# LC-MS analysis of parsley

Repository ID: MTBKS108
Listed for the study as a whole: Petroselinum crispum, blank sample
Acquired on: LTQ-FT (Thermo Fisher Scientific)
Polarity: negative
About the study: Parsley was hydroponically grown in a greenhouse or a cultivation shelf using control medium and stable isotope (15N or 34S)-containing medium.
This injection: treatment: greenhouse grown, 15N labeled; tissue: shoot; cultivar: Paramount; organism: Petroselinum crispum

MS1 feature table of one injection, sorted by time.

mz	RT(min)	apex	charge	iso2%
1116.343	56.96	2.8e4	-	-
409.270	56.96	2.7e4	-	-
557.094	56.96	2.2e4	-	-
356.457	56.96	2.0e4	-	-
473.138	56.96	1.8e4	-	-
557.185	56.96	1.8e4	-	-
1125.581	56.96	1.7e4	-	-
557.111	56.99	8.2e4	-	-
557.151	56.99	4.3e4	-	-
223.262	56.99	3.6e4	-	-
513.151	56.99	3.4e4	-	-
516.149	56.99	2.9e4	-	-
1124.558	56.99	2.7e4	-	-
1106.122	56.99	2.5e4	-	-
557.166	56.99	2.2e4	-	-
557.082	56.99	2.0e4	-	-
581.606	57.02	8.1e4	-	-
650.027	57.02	7.3e4	-	-
526.212	57.02	7.1e4	-	-
613.914	57.02	6.2e4	-	-
736.695	57.02	5.6e4	-	-
480.457	57.02	5.0e4	-	-
1105.027	57.02	4.0e4	-	-
850.020	57.02	3.6e4	-	-
442.020	57.02	3.5e4	-	-
1115.133	57.02	3.3e4	1	-
557.158	57.02	3.0e4	-	-
1115.073	57.02	2.3e4	3	-
1114.264	57.02	1.7e4	-	-
1115.172	57.06	8.8e4	1	-
581.590	57.06	5.9e4	-	-
836.200	57.06	3.7e4	-	-
480.451	57.06	3.4e4	-	-
557.162	57.06	2.5e4	-	-
789.294	57.06	2.5e4	-	-
442.015	57.06	2.3e4	-	-
1113.139	57.06	1.7e4	-	-
581.583	57.09	7.9e4	-	-
613.892	57.09	6.2e4	-	-
409.264	57.09	3.2e4	-	-
789.284	57.09	2.7e4	-	-
381.042	57.09	2.5e4	-	-
1115.059	57.09	2.1e4	3	-
1115.043	57.09	1.7e4	3	-
371.537	57.09	1.6e4	-	-
223.061	57.13	6.2e4	-	-
650.013	57.13	5.9e4	-	-
1115.151	57.13	5.6e4	1	-
613.900	57.13	4.6e4	-	-
690.636	57.13	4.3e4	-	-
480.446	57.13	3.9e4	-	-
552.512	57.13	3.5e4	-	-
1394.261	57.13	3.5e4	2	-
552.517	57.13	3.1e4	-	-
739.210	57.13	2.1e4	-	-
409.273	57.13	2.0e4	-	-
557.177	57.13	1.9e4	-	-
1107.109	57.13	1.6e4	-	-
163.040	57.17	8.3e4	-	-
111.428	57.17	4.7e4	-	-
836.701	57.17	4.2e4	2	-
526.218	57.17	3.4e4	-	-
557.097	57.17	3.1e4	1	-
557.154	57.17	2.8e4	-	-
480.464	57.17	2.4e4	-	-
1395.736	57.17	2.1e4	-	-
557.090	57.17	2.0e4	-	-
381.049	57.17	1.8e4	-	-
557.077	57.17	1.7e4	-	-
526.200	57.20	7.4e4	-	-
442.009	57.20	3.1e4	-	-
502.278	57.20	3.1e4	-	-
356.460	57.20	2.0e4	-	-
655.101	57.20	1.7e4	-	-
559.440	57.20	1.7e4	-	-
557.071	57.20	1.6e4	-	-
581.569	57.24	5.3e4	-	-
649.987	57.24	4.7e4	-	-
690.613	57.24	3.7e4	-	-
480.431	57.24	3.3e4	-	-
471.123	57.24	1.7e4	-	-
1137.248	57.31	2.9e4	1	-
1277.324	57.31	2.9e4	1	-
1168.179	57.31	1.7e4	-	-
655.107	57.31	1.6e4	-	-
645.184	57.31	1.6e4	-	-
1207.279	57.34	5.7e4	1	19
1169.186	57.34	4.7e4	1	-
1153.223	57.34	4.6e4	1	-
675.194	57.34	3.8e4	1	-
1191.387	57.34	2.5e4	1	-
1389.376	57.41	2.0e4	1	27
595.086	57.41	1.6e4	-	-
787.245	57.49	6.1e4	1	8
944.270	57.58	1.9e4	1	-
979.325	57.62	2.8e4	1	15
933.319	57.62	2.8e4	1	12
1189.268	57.65	6.3e4	1	24
572.135	57.70	8.7e4	2	-
543.151	57.70	1.8e4	1	-
587.141	57.74	3.7e4	1	6
799.246	57.74	1.8e4	1	6
801.203	57.78	8.4e4	1	11
571.146	57.78	1.6e4	1	109
731.182	57.94	2.6e4	1	-
855.235	57.99	4.8e4	1	11
833.250	58.11	7.1e4	1	9
603.239	58.24	4.7e4	1	6
613.250	58.24	1.7e4	1	-
629.245	58.33	1.7e4	1	-
817.256	58.37	3.0e4	1	12
895.302	58.45	2.1e4	1	20
937.441	58.49	4.2e4	1	13
325.093	58.58	1.7e4	1	-
427.140	58.58	1.7e4	1	-
357.192	58.62	2.3e4	1	-
307.083	58.62	1.6e4	-	-
933.319	58.66	5.9e4	1	15
1205.335	58.66	4.0e4	1	19
665.276	58.71	3.7e4	1	6
587.141	58.71	2.1e4	1	-
857.252	58.83	4.5e4	1	12
1009.335	58.83	2.0e4	1	19
903.308	58.87	3.0e4	1	-
963.329	58.87	2.4e4	1	15
514.144	58.91	5.1e4	-	-
677.266	59.00	2.5e4	1	12
735.214	59.00	1.7e4	1	9
669.386	59.04	3.2e4	1	7
949.313	59.04	2.1e4	1	13
673.308	59.08	2.3e4	1	5
1232.354	59.13	1.7e4	1	-
1231.351	59.26	2.7e4	-	-
735.193	59.26	2.1e4	1	-
979.324	59.30	8.9e4	1	14
779.182	59.30	3.5e4	1	10
1087.308	59.39	3.2e4	1	22
857.251	59.47	2.6e4	-	-
755.385	59.47	1.7e4	1	-
763.209	59.60	2.3e4	1	9
943.266	59.69	4.2e4	1	14
799.246	59.78	2.3e4	1	10
937.314	59.78	1.9e4	1	13
737.359	60.08	2.9e4	1	8
925.481	60.08	2.2e4	1	16
857.251	60.17	1.9e4	1	9
647.265	60.62	8.5e4	1	5
1117.271	60.84	4.6e4	-	-
564.156	60.89	2.1e4	2	-
586.151	60.89	1.9e4	-	-
651.135	61.16	4.8e4	1	8
933.339	61.50	2.7e4	1	13
793.437	61.73	5.7e4	1	10
809.380	61.87	2.4e4	1	8
557.260	62.29	3.2e4	1	4
1115.501	62.62	5.5e4	1	17
242.177	62.76	2.2e4	1	-
269.046	63.47	5.6e4	1	1
761.208	63.90	3.6e4	1	9
795.250	63.95	4.1e4	1	9
913.429	64.14	1.8e4	1	15
926.448	64.23	2.7e4	-	-
703.166	64.33	7.3e4	1	6
1117.527	64.42	2.3e4	1	17
617.166	64.66	2.1e4	1	5
761.208	64.86	2.5e4	1	9
363.181	65.10	2.5e4	1	-
885.419	65.25	2.1e4	1	14
703.166	65.34	5.2e4	1	7
647.328	65.54	8.5e4	1	6
1117.528	65.77	1.9e4	1	14
1029.488	65.87	2.2e4	1	14
927.430	66.07	3.1e4	1	13
975.465	66.22	1.6e4	1	13
1017.475	66.47	7.3e4	1	13
859.281	66.52	4.2e4	1	13
1035.485	66.52	2.1e4	1	-
693.333	66.76	1.9e4	1	8
703.166	67.01	2.1e4	1	9
929.459	67.16	3.2e4	1	11
803.406	67.21	4.2e4	1	11
955.425	67.26	3.3e4	1	13
849.412	67.31	1.8e4	1	12
883.416	67.61	3.2e4	1	11
989.480	67.70	7.4e4	1	13
841.430	67.80	1.9e4	1	11
341.109	68.45	1.9e4	1	-
901.397	69.21	1.8e4	1	9
695.349	69.26	2.9e4	1	6
955.474	69.36	5.3e4	1	9
563.141	69.65	2.9e4	-	-
613.323	70.09	4.5e4	1	6
551.235	70.34	3.5e4	1	4
955.474	70.59	3.9e4	1	11
605.151	70.68	9.2e4	1	-
649.307	70.68	4.4e4	1	5
923.312	71.57	7.2e4	1	15
397.135	72.05	2.4e4	1	-
507.297	73.28	3.3e4	1	-
1017.563	73.28	2.4e4	1	19
249.186	73.28	2.2e4	1	-
737.353	73.41	7.1e4	1	11
675.359	73.45	3.2e4	1	6
721.364	73.49	7.7e4	1	9
503.150	73.57	4.8e4	1	5
1060.216	73.61	1.8e4	1	29
475.259	73.73	2.9e4	1	-
236.106	74.10	5.6e4	1	-
587.359	74.19	5.9e4	1	5
221.155	74.19	4.8e4	1	-
220.147	74.19	2.7e4	1	-
236.106	74.31	5.3e4	-	-
251.072	74.40	4.7e4	-	-
531.281	74.45	3.8e4	1	3
563.312	75.38	5.3e4	1	4
251.072	75.38	2.4e4	-	-
967.438	75.47	1.9e4	1	12
641.354	76.05	9.4e4	1	5
251.072	76.05	2.3e4	-	-
687.359	76.09	1.7e4	-	-
835.437	76.14	4.6e4	1	9
447.239	76.14	1.8e4	1	4
677.375	76.33	6.9e4	1	5
503.291	76.63	2.1e4	1	3
713.259	76.77	8.1e4	1	8
727.239	77.02	2.5e4	1	7
505.281	77.28	7.4e4	1	3
723.380	77.84	2.6e4	1	7
533.297	77.94	8.8e4	1	2
487.291	77.94	1.6e4	1	-
279.233	78.32	3.6e4	1	2
433.260	79.05	1.8e4	1	-
397.136	79.44	2.3e4	1	-
1131.658	79.54	4.0e4	1	17
955.558	79.63	3.2e4	1	12
279.233	79.63	2.3e4	1	-
483.273	79.87	2.1e4	1	-
853.422	80.02	4.4e4	1	9
505.307	80.51	4.4e4	1	3
527.313	80.99	1.6e4	1	-
513.307	81.09	7.4e4	1	3
277.218	81.09	2.2e4	1	-
653.375	81.33	4.5e4	1	5
1085.657	81.97	5.9e4	1	17
564.331	81.97	2.9e4	-	-
559.313	82.28	2.9e4	1	-
783.412	82.65	2.3e4	1	8
693.385	82.70	1.7e4	1	-
655.370	82.75	3.1e4	1	8
863.495	83.07	3.1e4	1	14
371.223	83.28	1.8e4	1	-
255.233	83.41	2.0e4	-	-
907.557	83.54	4.8e4	1	9
452.279	83.54	1.8e4	1	11
533.182	83.59	2.1e4	1	5
825.541	84.31	4.4e4	1	11
741.406	84.71	4.4e4	1	8
695.401	84.71	4.4e4	1	5
841.495	85.54	2.9e4	1	11
795.490	85.54	1.8e4	1	11
479.291	85.89	3.2e4	1	-
773.432	85.99	5.0e4	1	7
695.401	85.99	2.6e4	1	-
561.328	86.19	7.9e4	1	3
515.323	86.19	1.6e4	1	-
681.385	86.45	4.1e4	1	6
521.266	86.70	2.3e4	1	3
1037.657	86.99	5.7e4	1	15
540.331	86.99	2.9e4	1	4
567.343	87.90	4.0e4	1	4
581.323	87.90	1.6e4	1	-
743.486	88.00	2.0e4	-	-
685.380	89.32	4.3e4	1	6
459.276	89.57	2.1e4	1	2
785.433	89.63	1.9e4	1	-
567.343	89.83	6.3e4	1	3
483.273	90.18	1.9e4	-	-
459.275	90.44	1.9e4	1	3
753.407	91.15	1.8e4	1	9
711.396	92.52	3.1e4	1	7
757.437	94.10	7.0e4	1	8
447.224	95.20	3.4e4	1	2
715.383	95.25	6.0e4	1	24
1405.830	95.29	2.6e4	1	32
691.406	95.87	5.5e4	1	6
727.383	95.87	1.7e4	1	28
663.427	95.97	1.8e4	1	9
725.412	96.72	1.7e4	1	9
679.406	96.82	4.6e4	-	-
845.485	97.11	2.0e4	1	13
845.484	97.69	6.7e4	1	13
845.484	98.36	5.7e4	1	11
1088.796	98.98	1.9e4	1	31
1088.796	99.35	2.9e4	1	27
804.506	99.35	1.8e4	1	-
821.469	99.40	2.5e4	1	9
681.422	99.49	8.1e4	1	6
727.427	99.58	3.8e4	1	8
739.427	100.09	2.1e4	1	7
775.464	100.14	1.7e4	1	15
447.252	100.23	3.8e4	1	-
785.469	100.27	2.1e4	1	10
340.241	100.27	2.0e4	1	-
997.575	100.35	1.8e4	1	15
649.142	100.40	3.0e4	1	7
709.481	100.44	8.9e4	1	-
893.512	100.65	2.7e4	1	13
821.469	100.69	5.9e4	1	-
743.414	100.69	5.3e4	1	24
799.501	100.69	1.6e4	1	-
677.407	100.78	4.2e4	1	-
271.228	101.16	1.8e4	1	-
407.266	101.20	2.6e4	-	-
563.141	101.41	1.6e4	-	-
821.469	101.53	2.5e4	1	-
761.485	101.62	2.3e4	1	-
407.266	101.74	4.1e4	1	7
519.337	101.74	2.1e4	1	14
409.333	101.74	1.9e4	1	-
688.582	101.78	2.4e4	-	-
453.272	101.82	2.8e4	1	-
871.521	102.08	2.2e4	1	-
726.467	102.12	2.1e4	1	-
807.491	102.20	2.0e4	1	-
742.507	102.20	1.9e4	-	-
805.475	102.29	5.0e4	1	-
759.469	102.29	2.7e4	1	-
725.464	102.33	5.1e4	-	-
849.501	102.58	2.4e4	1	10
609.230	102.71	2.0e4	1	-
709.453	102.71	1.9e4	1	-
847.501	102.75	6.6e4	1	-
755.459	102.79	2.4e4	1	10
687.578	103.01	6.6e4	-	-
999.864	103.09	8.4e4	1	-
411.348	103.09	2.6e4	1	-
677.550	103.13	2.3e4	-	-
680.958	103.43	1.7e4	-	-
727.479	103.60	3.1e4	-	-
430.974	103.60	2.9e4	1	-
407.266	103.64	3.4e4	1	-
707.417	103.96	2.5e4	1	9
645.417	103.96	2.2e4	1	-
661.411	104.00	4.0e4	1	10
835.523	104.22	2.2e4	1	10
907.544	104.35	3.3e4	1	16
943.520	104.39	3.2e4	1	25
1021.535	104.39	2.3e4	1	20
1037.509	104.44	2.2e4	1	-
481.427	104.86	1.6e4	-	-
954.862	104.91	2.2e4	-	-
989.836	104.95	1.8e4	-	-
605.151	105.18	6.1e4	1	4
336.859	105.18	2.6e4	-	-
